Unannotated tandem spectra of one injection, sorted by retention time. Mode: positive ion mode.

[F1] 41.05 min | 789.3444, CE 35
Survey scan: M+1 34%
```text
1) 245.1824 150
2) 337.1732 98
3) 382.0617 302
4) 408.3048 102
5) 500.0791 113
6) 517.2367 450
7) 545.0920 1000
8) 555.4533 31
9) 642.3654 114
10) 771.2531 37
```

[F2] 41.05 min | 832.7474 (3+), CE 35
```text
1) 341.2460 71
2) 742.6901 32
3) 1005.2830 84
4) 1078.8418 1000
5) 1127.4272 95
```

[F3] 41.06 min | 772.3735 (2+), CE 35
```text
1) 564.5351 206
2) 579.3387 176
3) 597.4611 108
4) 606.7697 125
5) 649.5339 1000
6) 664.3819 574
7) 665.0220 365
8) 669.5493 141
9) 673.3368 155
10) 678.4530 650
11) 679.1055 361
12) 682.5429 563
13) 687.5782 964
14) 689.9352 155
15) 690.6898 102
16) 691.5621 346
17) 754.5394 679
18) 1129.6119 130
```

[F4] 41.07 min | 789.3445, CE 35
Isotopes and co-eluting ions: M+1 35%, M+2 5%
```text
1) 234.9629 31
2) 245.0769 128
3) 283.1771 39
4) 337.1810 105
5) 353.2512 30
6) 382.1715 276
7) 408.2086 105
8) 500.2579 121
9) 517.2478 434
10) 544.6310 97
11) 545.2645 1000
12) 555.2753 44
13) 642.2983 124
14) 665.4390 35
15) 666.2131 30
16) 771.2766 39
```

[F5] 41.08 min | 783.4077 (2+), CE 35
```text
1) 244.1000 99
2) 507.3717 46
3) 530.3484 35
4) 530.9573 36
5) 644.2079 43
6) 652.6328 1000
7) 653.5402 141
8) 710.5507 42
9) 1059.5565 271
10) 1060.6147 221
11) 1061.6113 94
12) 1303.6793 30
13) 1304.6207 46
14) 1322.6759 398
15) 1323.6714 311
16) 1324.7184 117
```

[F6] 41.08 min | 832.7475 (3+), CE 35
```text
1) 341.2307 147
2) 742.7621 48
3) 1005.3386 168
4) 1078.5713 1000
5) 1079.2756 967
6) 1127.0273 66
7) 1127.6987 101
8) 1128.4087 37
9) 1956.9945 44
10) 1970.3826 33
11) 1986.4266 42
12) 1997.0085 105
```

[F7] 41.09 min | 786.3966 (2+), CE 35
```text
1) 390.2123 210
2) 503.2248 231
3) 549.4883 36
4) 653.6635 53
5) 654.5441 91
6) 763.4514 94
7) 769.0152 41
8) 809.4343 123
9) 883.4276 59
10) 1023.5392 40
11) 1069.5344 1000
12) 1070.5253 34
13) 1182.7021 161
14) 1186.5857 46
15) 1257.6174 103
16) 1326.6046 32
17) 1329.7034 121
18) 1385.5895 234
```

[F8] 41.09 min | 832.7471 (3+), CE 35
```text
1) 341.2760 80
2) 1005.3149 84
3) 1078.8799 1000
4) 1079.6769 302
5) 1127.3899 79
6) 1128.2053 43
7) 1940.2516 42
8) 1953.5834 41
```

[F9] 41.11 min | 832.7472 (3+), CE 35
```text
1) 341.2839 74
2) 742.6467 52
3) 1005.3858 90
4) 1078.8802 1000
5) 1079.6892 305
6) 1127.1501 45
7) 1127.8843 75
8) 1874.5530 34
9) 1995.4628 54
```

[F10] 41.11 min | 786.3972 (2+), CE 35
```text
1) 243.0464 42
2) 390.1989 232
3) 503.2411 276
4) 549.3939 42
5) 654.5707 51
6) 753.8053 36
7) 763.3785 144
8) 809.6288 112
9) 883.4651 63
10) 1023.4699 49
11) 1069.5035 1000
12) 1070.5620 55
13) 1182.6191 195
14) 1186.6364 49
15) 1257.5594 132
16) 1326.7769 38
17) 1329.6818 161
18) 1385.7615 188
```

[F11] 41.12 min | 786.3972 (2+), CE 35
```text
1) 390.2074 304
2) 503.2169 273
3) 549.3408 68
4) 763.3214 153
5) 809.4348 162
6) 810.3938 72
7) 883.4206 65
8) 1023.4737 65
9) 1069.5585 1000
10) 1070.6428 488
11) 1182.6176 181
12) 1183.6484 64
13) 1257.5266 162
14) 1258.6602 66
15) 1329.6018 157
16) 1330.7439 115
17) 1385.6564 235
18) 1386.6184 135
```

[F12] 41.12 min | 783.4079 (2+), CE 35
```text
1) 244.1159 50
2) 507.2009 41
3) 530.5685 55
4) 652.6462 1000
5) 653.4842 168
6) 710.5684 65
7) 1059.5732 233
8) 1060.6204 253
9) 1061.6914 63
10) 1303.7507 47
11) 1322.7317 471
12) 1323.7198 303
13) 1324.7797 125
```

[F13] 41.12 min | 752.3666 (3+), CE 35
```text
1) 341.2773 121
2) 621.9957 53
3) 671.2502 33
4) 671.8874 31
5) 819.2206 45
6) 884.7007 171
7) 885.6033 35
8) 958.0391 717
9) 958.6487 1000
10) 1006.5003 72
11) 1007.2889 85
12) 1954.3412 78
13) 1960.6901 63
14) 1963.0978 51
15) 1971.5945 64
16) 1987.0939 39
17) 1990.8290 55
18) 1992.1868 50
```

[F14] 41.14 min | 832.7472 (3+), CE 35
```text
1) 341.2411 47
2) 1005.1568 61
3) 1078.7963 1000
4) 1127.3406 69
5) 1935.4514 42
6) 1977.8201 268
7) 1988.1570 76
```

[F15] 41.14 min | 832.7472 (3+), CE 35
```text
1) 341.2336 86
2) 742.6306 34
3) 1005.4048 67
4) 1078.8774 1000
5) 1079.7249 312
6) 1127.4058 90
7) 1128.2522 52
8) 1902.7440 39
9) 1918.6158 35
10) 1955.3446 71
11) 1957.9025 51
12) 1986.2133 53
13) 1990.5461 41
```

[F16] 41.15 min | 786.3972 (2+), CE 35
```text
1) 243.0976 39
2) 390.2069 229
3) 503.3593 219
4) 653.8680 51
5) 763.3433 114
6) 809.4833 157
7) 883.4069 66
8) 1023.5037 116
9) 1069.5432 1000
10) 1070.5115 56
11) 1182.5695 143
12) 1186.5765 64
13) 1257.6285 99
14) 1326.4841 47
15) 1329.6694 212
16) 1385.6080 188
```

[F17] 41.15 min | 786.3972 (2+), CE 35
```text
1) 390.2247 242
2) 391.3024 57
3) 486.2009 57
4) 503.2857 291
5) 549.4328 62
6) 763.2855 152
7) 809.5353 218
8) 972.3937 63
9) 1023.5132 92
10) 1069.5128 1000
11) 1070.5532 434
12) 1182.7209 174
13) 1183.7264 91
14) 1257.3903 112
15) 1329.5582 106
16) 1330.6437 95
17) 1385.5382 292
18) 1386.6368 160
```

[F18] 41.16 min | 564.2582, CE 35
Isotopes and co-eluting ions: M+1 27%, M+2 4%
```text
1) 450.3038 32
2) 510.3312 260
3) 528.2425 1000
4) 546.3051 197
```

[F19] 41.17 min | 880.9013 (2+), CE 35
```text
1) 605.1960 84
2) 622.3145 176
3) 700.4318 101
4) 718.4205 657
5) 807.4964 196
6) 832.5292 184
7) 862.9714 110
8) 863.7824 52
9) 929.4600 200
10) 1025.4219 86
11) 1026.5481 81
12) 1043.5342 1000
13) 1139.0656 67
14) 1139.6792 327
15) 1156.5479 71
16) 1196.3826 58
17) 1358.4792 99
18) 1412.7183 50
```

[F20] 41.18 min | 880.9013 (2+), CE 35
```text
1) 604.3641 53
2) 605.4109 113
3) 622.2930 224
4) 700.3298 96
5) 718.2939 775
6) 807.4881 153
7) 832.4973 229
8) 863.1951 167
9) 929.4023 270
10) 1025.5101 115
11) 1026.4963 75
12) 1043.5070 1000
13) 1044.5541 44
14) 1139.5348 396
15) 1156.5857 93
16) 1196.5612 82
17) 1358.6124 86
18) 1412.5886 56
```

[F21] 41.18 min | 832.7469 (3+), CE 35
```text
1) 341.2174 61
2) 1005.1786 85
3) 1078.7476 1000
4) 1127.2446 104
5) 1908.1696 87
6) 1924.4285 36
7) 1939.0006 108
8) 1960.3557 101
9) 1962.5570 76
10) 1986.6615 68
```

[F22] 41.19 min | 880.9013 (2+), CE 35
```text
1) 604.3765 77
2) 605.3723 105
3) 622.2891 250
4) 700.3019 109
5) 718.3893 930
6) 719.3874 229
7) 807.6904 255
8) 832.4007 255
9) 863.3135 147
10) 929.4515 360
11) 930.4658 112
12) 1025.4404 111
13) 1026.4800 102
14) 1043.5103 1000
15) 1044.5222 381
16) 1139.5253 374
17) 1140.6052 194
18) 1156.6046 88
```

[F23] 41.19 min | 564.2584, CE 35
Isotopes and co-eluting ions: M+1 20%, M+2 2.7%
```text
1) 510.3211 238
2) 528.2056 1000
3) 546.1962 186
```

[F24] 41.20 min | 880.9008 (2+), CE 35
```text
1) 605.3492 101
2) 622.3466 157
3) 700.3157 93
4) 718.4241 771
5) 807.4525 134
6) 814.4672 62
7) 832.4668 261
8) 863.2021 105
9) 929.5104 323
10) 1025.5773 141
11) 1026.5828 60
12) 1043.5549 1000
13) 1139.5964 382
14) 1156.6013 93
15) 1196.5361 74
16) 1358.5840 76
17) 1412.7358 71
18) 1526.8101 59
```

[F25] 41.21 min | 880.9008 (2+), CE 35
```text
1) 604.3278 79
2) 605.3547 102
3) 622.3694 240
4) 700.3410 116
5) 718.3565 854
6) 807.3835 131
7) 832.4069 300
8) 863.2259 179
9) 929.3825 356
10) 1025.5975 89
11) 1026.5691 149
12) 1043.4918 1000
13) 1044.6221 77
14) 1139.5344 359
15) 1156.6941 107
16) 1196.5710 88
17) 1358.7340 70
18) 1412.5892 78
```

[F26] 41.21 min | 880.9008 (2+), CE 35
```text
1) 605.3012 138
2) 622.2645 268
3) 700.3301 123
4) 718.3757 933
5) 719.3745 219
6) 807.4476 130
7) 832.4236 288
8) 833.5209 91
9) 863.3124 193
10) 929.4299 345
11) 1025.5125 94
12) 1026.5660 97
13) 1043.4733 1000
14) 1044.5216 379
15) 1139.5974 412
16) 1140.5444 198
17) 1156.5649 120
18) 1196.5127 95
```

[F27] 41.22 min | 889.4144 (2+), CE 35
```text
1) 392.2437 114
2) 653.9145 185
3) 765.1912 734
4) 778.0635 460
5) 780.5976 1000
6) 807.1699 245
7) 818.9496 130
8) 823.5671 165
9) 826.3502 149
10) 833.7664 136
11) 861.5545 685
12) 867.2936 237
13) 870.6499 949
14) 871.5577 328
15) 874.6391 313
16) 907.5213 246
17) 1006.6927 170
18) 1776.7316 164
```

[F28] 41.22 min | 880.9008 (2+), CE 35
```text
1) 605.3183 145
2) 622.3240 276
3) 623.3398 117
4) 718.3808 817
5) 719.3525 645
6) 808.0943 322
7) 832.4529 214
8) 833.4109 194
9) 863.7047 292
10) 929.4196 194
11) 930.4682 326
12) 1026.5054 177
13) 1043.4957 630
14) 1044.5095 1000
15) 1045.5812 196
16) 1139.5585 238
17) 1140.5288 493
18) 1157.6643 121
```

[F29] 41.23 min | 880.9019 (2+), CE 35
```text
1) 604.2636 97
2) 605.3869 86
3) 622.2708 166
4) 700.4109 98
5) 718.3824 701
6) 807.4190 111
7) 815.2609 56
8) 832.4062 266
9) 863.2255 136
10) 929.5198 285
11) 1025.5149 120
12) 1026.5603 68
13) 1043.4817 1000
14) 1139.5208 526
15) 1156.5833 86
16) 1358.6002 89
17) 1412.5939 65
18) 1526.7927 79
```

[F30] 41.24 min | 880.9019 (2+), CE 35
```text
1) 605.4217 86
2) 622.3430 214
3) 700.3163 117
4) 718.3506 870
5) 807.4846 128
6) 832.4870 263
7) 863.2592 141
8) 929.4359 326
9) 1025.4839 91
10) 1026.5066 82
11) 1043.4810 1000
12) 1139.5176 430
13) 1156.6073 77
14) 1196.5906 70
15) 1283.5658 73
16) 1358.6168 65
17) 1412.5555 66
18) 1526.7426 56
```

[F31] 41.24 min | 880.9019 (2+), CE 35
```text
1) 605.3527 103
2) 622.2935 264
3) 700.3267 96
4) 718.3580 794
5) 719.3890 215
6) 807.6550 202
7) 832.4427 299
8) 863.2730 165
9) 929.4286 329
10) 930.5967 99
11) 1025.5242 89
12) 1026.5076 81
13) 1043.5201 1000
14) 1044.5430 306
15) 1139.5325 380
16) 1140.6036 145
17) 1156.6526 99
18) 1358.5831 83
```

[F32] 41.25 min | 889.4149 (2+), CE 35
```text
1) 647.3464 589
2) 661.7454 366
3) 725.6741 416
4) 765.2642 435
5) 771.3775 259
6) 774.2793 255
7) 780.8409 478
8) 814.8109 257
9) 817.4583 796
10) 852.8664 299
11) 861.9551 506
12) 871.3010 1000
13) 978.9195 547
14) 1027.0548 319
15) 1050.5359 474
16) 1166.9137 371
17) 1669.3458 483
18) 1718.8590 729
```

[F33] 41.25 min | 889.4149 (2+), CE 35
```text
1) 760.7786 335
2) 766.0797 846
3) 780.7003 477
4) 781.5584 306
5) 845.5760 285
6) 871.4257 1000
7) 875.2979 300
8) 877.2809 290
9) 934.6245 333
10) 935.8657 611
11) 963.8191 696
12) 971.4064 289
13) 975.1052 454
14) 993.3174 429
15) 1021.7207 290
16) 1086.1199 452
17) 1108.0131 276
18) 1265.6656 270
```

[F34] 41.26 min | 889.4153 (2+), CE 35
```text
1) 601.5711 147
2) 699.5463 76
3) 701.0129 115
4) 724.8259 351
5) 726.6851 1000
6) 734.8258 89
7) 764.9573 256
8) 765.6859 139
9) 780.6642 657
10) 870.4792 130
11) 875.6978 368
12) 903.2023 79
13) 1007.5281 126
14) 1056.6614 83
15) 1076.7581 234
16) 1223.6488 218
17) 1748.0846 117
18) 1772.9520 63
```

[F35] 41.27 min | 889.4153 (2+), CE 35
```text
1) 621.2795 134
2) 727.5116 444
3) 766.4370 506
4) 807.2853 206
5) 827.1943 418
6) 850.9011 269
7) 859.2902 123
8) 871.1458 113
9) 940.7448 152
10) 943.5023 1000
11) 988.0497 82
12) 1029.7961 107
13) 1100.8876 471
14) 1191.5336 107
15) 1212.5897 96
16) 1275.4860 99
17) 1762.7267 143
18) 1767.0270 120
```

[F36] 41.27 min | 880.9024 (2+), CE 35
```text
1) 605.3229 157
2) 622.3043 266
3) 623.3224 127
4) 718.3781 758
5) 719.4070 696
6) 808.1289 261
7) 832.4191 281
8) 833.4476 217
9) 863.7625 314
10) 929.4880 211
11) 930.4568 370
12) 1026.4824 186
13) 1043.5127 727
14) 1044.5834 1000
15) 1045.5276 192
16) 1139.5636 263
17) 1140.5657 437
18) 1141.6057 174
```

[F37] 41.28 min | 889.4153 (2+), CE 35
```text
1) 807.7040 394
2) 815.6098 496
3) 849.7162 431
4) 850.9002 632
5) 861.7504 366
6) 863.7383 603
7) 868.3631 1000
8) 868.9664 373
9) 873.8879 490
10) 902.6908 362
11) 935.7722 407
12) 974.5882 326
13) 998.1008 513
14) 1036.9888 301
15) 1037.6635 344
16) 1047.0604 444
17) 1074.3090 322
18) 1083.8661 679
```

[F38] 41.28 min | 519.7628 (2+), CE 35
```text
1) 188.0695 52
2) 204.9550 207
3) 415.2743 298
4) 492.8569 86
5) 501.7818 201
6) 510.7919 293
7) 606.2885 181
8) 624.4073 383
9) 816.4276 294
10) 834.4460 1000
11) 835.4454 61
```

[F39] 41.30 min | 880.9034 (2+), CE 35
```text
1) 605.3940 218
2) 622.3262 318
3) 718.3992 952
4) 719.3667 742
5) 808.1108 303
6) 832.4832 270
7) 833.5582 244
8) 863.7581 271
9) 929.4634 277
10) 930.4256 352
11) 1026.5542 230
12) 1043.6014 857
13) 1044.5713 1000
14) 1045.5790 268
15) 1139.4675 247
16) 1140.5614 607
17) 1141.6379 202
18) 1157.6171 178
```

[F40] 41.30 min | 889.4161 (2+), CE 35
```text
1) 766.0063 311
2) 780.9729 622
3) 790.3394 263
4) 817.0147 302
5) 818.5370 483
6) 828.4590 256
7) 839.7514 273
8) 871.6024 427
9) 900.9024 366
10) 921.0259 502
11) 937.5757 274
12) 953.7825 575
13) 957.0322 425
14) 974.3021 341
15) 1001.0142 435
16) 1090.7914 278
17) 1542.8790 328
18) 1754.6766 1000
```

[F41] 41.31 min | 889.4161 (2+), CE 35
```text
1) 779.2469 443
2) 781.6739 1000
3) 835.9957 593
4) 851.2005 667
5) 852.7993 679
6) 853.6563 679
7) 862.7372 762
8) 871.7548 611
9) 872.5880 490
10) 876.3155 770
11) 906.1813 405
12) 937.5793 825
13) 952.2610 736
14) 979.9272 473
15) 980.7631 726
16) 986.0596 476
17) 1067.6180 522
18) 1176.4142 505
```

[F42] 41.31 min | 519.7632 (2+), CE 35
```text
1) 188.1701 75
2) 205.0661 236
3) 415.3101 391
4) 477.8318 58
5) 492.9329 95
6) 501.8020 250
7) 510.7971 359
8) 511.4458 45
9) 606.3181 227
10) 624.3452 549
11) 780.3923 58
12) 816.4787 437
13) 817.4783 63
14) 834.4244 1000
15) 835.4557 132
```

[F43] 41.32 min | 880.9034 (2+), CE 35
```text
1) 622.3317 270
2) 718.3558 624
3) 719.3917 1000
4) 720.4118 737
5) 808.9360 274
6) 833.5197 234
7) 864.3901 340
8) 865.0933 229
9) 929.4841 239
10) 931.4819 343
11) 1027.4607 304
12) 1043.7283 488
13) 1044.7228 887
14) 1045.5615 805
15) 1046.5344 678
16) 1140.5948 503
17) 1141.5530 464
18) 1142.5708 415
```

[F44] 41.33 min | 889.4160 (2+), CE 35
```text
1) 333.0379 506
2) 655.4386 281
3) 705.4047 610
4) 766.6751 651
5) 814.9901 285
6) 851.7828 409
7) 872.2090 261
8) 934.5994 615
9) 985.7930 399
10) 1024.7274 522
11) 1048.7202 819
12) 1057.5040 224
13) 1157.5613 428
14) 1178.9883 250
15) 1203.5334 436
16) 1552.8729 326
17) 1753.2113 369
18) 1779.2981 1000
```

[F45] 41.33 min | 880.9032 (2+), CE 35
```text
1) 622.2141 250
2) 718.3643 667
3) 719.3690 883
4) 720.3781 748
5) 721.4761 235
6) 833.4911 282
7) 834.5258 260
8) 864.2128 321
9) 930.5103 370
10) 931.4351 292
11) 1027.4321 245
12) 1043.3872 343
13) 1044.5488 985
14) 1045.5361 1000
15) 1046.6417 414
16) 1140.6489 304
17) 1141.5596 593
18) 1142.5771 364
```

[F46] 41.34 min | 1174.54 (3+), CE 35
```text
1) 1237.5217 94
2) 1908.1643 160
3) 1925.8156 371
4) 1942.8514 1000
5) 1945.5931 201
6) 1947.2694 181
7) 1949.5526 206
8) 1957.0081 117
9) 1958.9558 383
10) 1970.7644 272
11) 1976.5031 264
12) 1979.6110 165
13) 1982.5856 137
14) 1985.7177 93
15) 1986.9156 144
16) 1994.0582 104
17) 1997.1775 260
18) 1999.6945 135
```

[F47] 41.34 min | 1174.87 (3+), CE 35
```text
1) 1872.6512 253
2) 1874.4788 167
3) 1878.2167 552
4) 1927.1877 160
5) 1953.0475 115
6) 1954.1630 271
7) 1954.7972 118
8) 1959.1023 270
9) 1963.5795 227
10) 1964.8680 190
11) 1969.1776 103
12) 1970.7229 132
13) 1972.1046 341
14) 1983.8456 271
15) 1992.8221 408
16) 1994.4032 1000
17) 1996.9288 406
18) 1999.3531 925
```

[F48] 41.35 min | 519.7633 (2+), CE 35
```text
1) 188.0192 81
2) 205.0166 224
3) 415.2784 395
4) 417.8347 31
5) 477.8965 36
6) 492.8566 76
7) 501.8721 233
8) 510.7938 373
9) 606.3720 219
10) 624.3369 443
11) 780.6136 42
12) 798.4651 34
13) 816.4582 375
14) 834.4108 1000
15) 835.4661 86
```

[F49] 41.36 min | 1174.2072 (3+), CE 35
```text
1) 1774.3336 65
2) 1780.0961 63
3) 1855.7494 68
4) 1906.8104 42
5) 1926.8987 41
6) 1958.6781 63
7) 1959.6129 44
8) 1961.8528 56
9) 1964.1520 185
10) 1964.8927 111
11) 1967.2548 94
12) 1971.4733 314
13) 1980.3470 187
14) 1982.3478 69
15) 1983.0275 85
16) 1987.6351 53
17) 1990.1281 1000
18) 1998.0614 45
```

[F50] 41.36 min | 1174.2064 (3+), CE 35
```text
1) 1120.3135 98
2) 1891.4069 126
3) 1905.8347 83
4) 1923.0165 878
5) 1930.7424 139
6) 1939.1146 247
7) 1941.2830 1000
8) 1947.0768 142
9) 1951.3396 136
10) 1960.3026 149
11) 1962.1598 98
12) 1966.8396 228
13) 1974.7423 137
14) 1979.9207 180
15) 1986.0807 604
16) 1994.0236 148
17) 1995.2775 144
18) 1997.4504 93
```

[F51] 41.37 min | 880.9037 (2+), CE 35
```text
1) 622.3111 238
2) 718.3712 441
3) 719.3545 926
4) 720.3912 440
5) 721.3123 203
6) 808.8514 301
7) 834.5181 212
8) 864.2961 263
9) 930.4341 274
10) 931.4296 209
11) 1027.5681 178
12) 1043.5356 346
13) 1044.5095 587
14) 1045.5551 1000
15) 1046.6570 545
16) 1140.5760 273
17) 1141.5459 380
18) 1142.6035 289
```

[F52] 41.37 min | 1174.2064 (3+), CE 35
```text
1) 1781.3429 72
2) 1911.5641 466
3) 1929.9508 71
4) 1933.2023 131
5) 1939.8983 47
6) 1941.8127 64
7) 1943.1736 1000
8) 1952.6417 202
9) 1954.2195 129
10) 1957.7806 172
11) 1975.1102 341
12) 1980.6173 677
13) 1982.7147 44
14) 1985.3474 45
15) 1989.2180 63
16) 1991.6195 104
17) 1994.3489 155
18) 1999.1077 47
```

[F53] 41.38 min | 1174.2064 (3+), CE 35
```text
1) 1960.4584 93
2) 1966.1897 48
3) 1978.5721 76
4) 1983.0330 32
5) 1986.7820 68
6) 1989.4901 187
7) 1992.0800 1000
8) 1994.3348 151
9) 1999.8121 40
```

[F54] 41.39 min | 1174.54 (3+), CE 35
```text
1) 1708.2687 71
2) 1867.9652 65
3) 1888.9236 141
4) 1890.2415 258
5) 1900.4446 107
6) 1924.6122 151
7) 1930.7352 87
8) 1938.8357 224
9) 1955.9926 1000
10) 1960.1189 65
11) 1961.7421 64
12) 1970.4021 92
13) 1977.1527 188
14) 1980.6716 115
15) 1981.3800 103
16) 1989.0188 951
17) 1995.9305 66
18) 1997.0890 115
```

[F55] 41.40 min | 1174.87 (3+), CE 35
```text
1) 1410.9370 334
2) 1863.5289 316
3) 1871.8826 387
4) 1888.0886 971
5) 1932.7875 339
6) 1947.8464 1000
7) 1955.1121 350
8) 1957.4675 425
9) 1960.8187 502
10) 1961.4436 939
11) 1970.1835 556
12) 1974.5282 861
13) 1979.4493 771
14) 1980.5667 837
15) 1981.4231 755
16) 1990.5822 703
17) 1993.3274 913
18) 1997.5419 832
```

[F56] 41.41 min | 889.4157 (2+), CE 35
```text
1) 684.2892 358
2) 768.1290 409
3) 809.9653 294
4) 817.9136 295
5) 836.6479 465
6) 850.5651 426
7) 860.7383 1000
8) 865.5651 473
9) 872.6147 617
10) 877.7963 643
11) 954.7684 325
12) 966.8218 455
13) 970.9341 524
14) 997.9791 344
15) 1041.9403 417
16) 1072.6110 312
17) 1166.6901 293
18) 1777.5813 471
```

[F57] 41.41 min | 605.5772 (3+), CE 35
```text
1) 537.7462 91
2) 543.9105 125
3) 556.8494 181
4) 576.5993 123
5) 582.0760 199
6) 584.8095 150
7) 589.5048 132
8) 593.9268 1000
9) 733.8517 123
10) 782.1105 96
11) 790.7937 364
12) 791.4338 125
13) 815.1390 284
14) 823.8854 117
15) 824.5021 140
16) 825.5085 302
17) 834.3023 287
18) 835.1071 193
```

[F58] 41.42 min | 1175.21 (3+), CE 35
```text
1) 1802.1632 112
2) 1880.3459 164
3) 1904.0261 537
4) 1929.7058 113
5) 1946.1617 111
6) 1949.2751 100
7) 1962.3655 104
8) 1964.7938 99
9) 1969.6282 1000
10) 1973.8102 230
11) 1974.7585 255
12) 1976.4109 159
13) 1983.9545 310
14) 1988.1921 417
15) 1992.6964 166
16) 1995.5267 95
17) 1996.4908 167
18) 1997.8326 96
```

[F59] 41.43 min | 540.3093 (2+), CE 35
```text
1) 200.0398 69
2) 215.1754 144
3) 228.0998 160
4) 308.2570 89
5) 316.2985 310
6) 417.9010 105
7) 472.7224 85
8) 481.7162 72
9) 507.4442 200
10) 518.2949 135
11) 522.4240 79
12) 527.3913 121
13) 531.3057 457
14) 755.4888 84
15) 764.4426 812
16) 834.5647 467
17) 852.5513 393
18) 865.4902 1000
```

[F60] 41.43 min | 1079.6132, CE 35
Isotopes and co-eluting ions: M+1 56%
```text
1) 638.4818 55
2) 764.4796 83
3) 830.4369 52
4) 834.5869 64
5) 847.5792 93
6) 848.5376 112
7) 852.5654 1000
8) 865.5449 361
9) 1061.5667 138
10) 1062.6586 39
```

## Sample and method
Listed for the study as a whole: food metagenome, blank sample
MS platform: LTQ-FT (Thermo Fisher Scientific)
Sample: organism: food metagenome; food: Lactic acid bacteria beverages
Study: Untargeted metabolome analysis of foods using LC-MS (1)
